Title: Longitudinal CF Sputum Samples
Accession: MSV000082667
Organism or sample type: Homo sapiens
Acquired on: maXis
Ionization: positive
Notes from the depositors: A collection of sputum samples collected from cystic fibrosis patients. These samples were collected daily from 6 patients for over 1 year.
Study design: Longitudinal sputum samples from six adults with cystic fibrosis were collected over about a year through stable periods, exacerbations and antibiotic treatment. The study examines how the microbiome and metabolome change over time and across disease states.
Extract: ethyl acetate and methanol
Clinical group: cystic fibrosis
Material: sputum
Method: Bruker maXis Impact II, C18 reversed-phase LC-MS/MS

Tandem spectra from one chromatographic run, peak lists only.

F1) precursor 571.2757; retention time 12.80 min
121.059/3418 | 123.037/9999 | 137.055/4015 | 181.082/5548 | 183.061/2147 | 193.084/2525 | 195.097/3341 | 209.077/5644 | 221.115/2087 | 237.110/3857 | 251.125/2067 | 255.121/2883 | 267.121/3479 | 269.135/3756 | 279.120/2247 | 297.132/2325 | 329.157/4235 | 569.499/3120

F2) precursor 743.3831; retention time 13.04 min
123.039/1893 | 137.053/954 | 164.011/768 | 181.083/1205 | 184.072/9999 | 185.075/990 | 193.080/1198 | 195.095/954 | 197.079/854 | 209.074/710 | 223.089/990 | 237.109/1399 | 251.128/789 | 255.121/789 | 383.208/1133 | 385.185/1369 | 603.537/1499 | 604.544/810

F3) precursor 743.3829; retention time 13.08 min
123.038/2101 | 137.053/1030 | 181.081/973 | 183.062/696 | 184.073/9999 | 195.098/961 | 209.078/869 | 237.110/748 | 255.120/1704 | 267.125/840 | 295.149/725 | 329.163/990 | 381.190/777 | 385.184/1151 | 603.537/1134 | 604.531/1025 | 605.555/979 | 741.595/1117

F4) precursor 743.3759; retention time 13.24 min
123.036/1991 | 137.054/1683 | 181.081/1128 | 183.061/980 | 184.071/9999 | 193.082/968 | 195.096/900 | 197.074/1584 | 209.077/1645 | 237.110/974 | 251.123/1017 | 253.105/1942 | 255.121/1153 | 267.120/1048 | 329.158/1054 | 381.189/1122 | 385.181/888 | 603.538/992

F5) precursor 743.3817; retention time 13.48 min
123.040/1202 | 137.055/1296 | 181.079/818 | 184.072/9999 | 197.080/639 | 209.071/706 | 255.118/1301 | 281.134/550 | 283.116/518 | 309.167/626 | 313.165/599 | 329.155/737 | 341.162/594 | 369.189/921 | 381.187/563 | 385.183/787 | 603.542/720 | 741.598/554

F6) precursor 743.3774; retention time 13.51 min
123.036/1457 | 137.054/738 | 181.082/704 | 183.059/630 | 184.071/9999 | 185.072/759 | 193.082/749 | 197.077/803 | 209.077/724 | 221.110/738 | 223.092/709 | 237.107/719 | 255.119/1423 | 311.154/635 | 325.165/783 | 383.204/610 | 385.181/798 | 603.540/763

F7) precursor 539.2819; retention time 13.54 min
121.058/321 | 123.037/983 | 137.054/327 | 179.064/381 | 181.081/702 | 211.096/518 | 221.115/321 | 223.092/790 | 237.108/401 | 253.105/470 | 267.123/510 | 279.124/473 | 281.294/1174 | 282.278/9999 | 283.283/1793 | 295.154/427 | 299.306/1071 | 307.156/404

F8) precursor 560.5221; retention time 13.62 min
121.059/1382 | 123.039/4587 | 137.055/1352 | 181.082/1322 | 195.098/1868 | 197.078/2720 | 209.078/1368 | 223.095/2005 | 237.110/1519 | 239.126/1504 | 251.127/1276 | 255.118/1428 | 307.156/1975 | 313.160/1580 | 329.161/1398 | 557.423/1762 | 557.485/1352 | 560.524/9999

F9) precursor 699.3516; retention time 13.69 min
121.058/428 | 123.038/2319 | 137.056/1130 | 177.085/451 | 181.086/702 | 184.072/9999 | 185.077/437 | 197.077/665 | 209.077/739 | 223.090/483 | 239.123/586 | 253.106/549 | 253.140/479 | 255.120/1293 | 267.118/446 | 279.116/581 | 325.162/739 | 697.615/474

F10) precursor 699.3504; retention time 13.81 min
121.059/550 | 123.038/2434 | 137.054/716 | 179.067/593 | 181.080/688 | 183.058/768 | 184.070/9999 | 197.079/522 | 209.078/712 | 235.133/598 | 237.107/683 | 253.107/593 | 255.120/1841 | 267.111/659 | 309.170/593 | 311.147/579 | 341.161/693 | 381.183/569
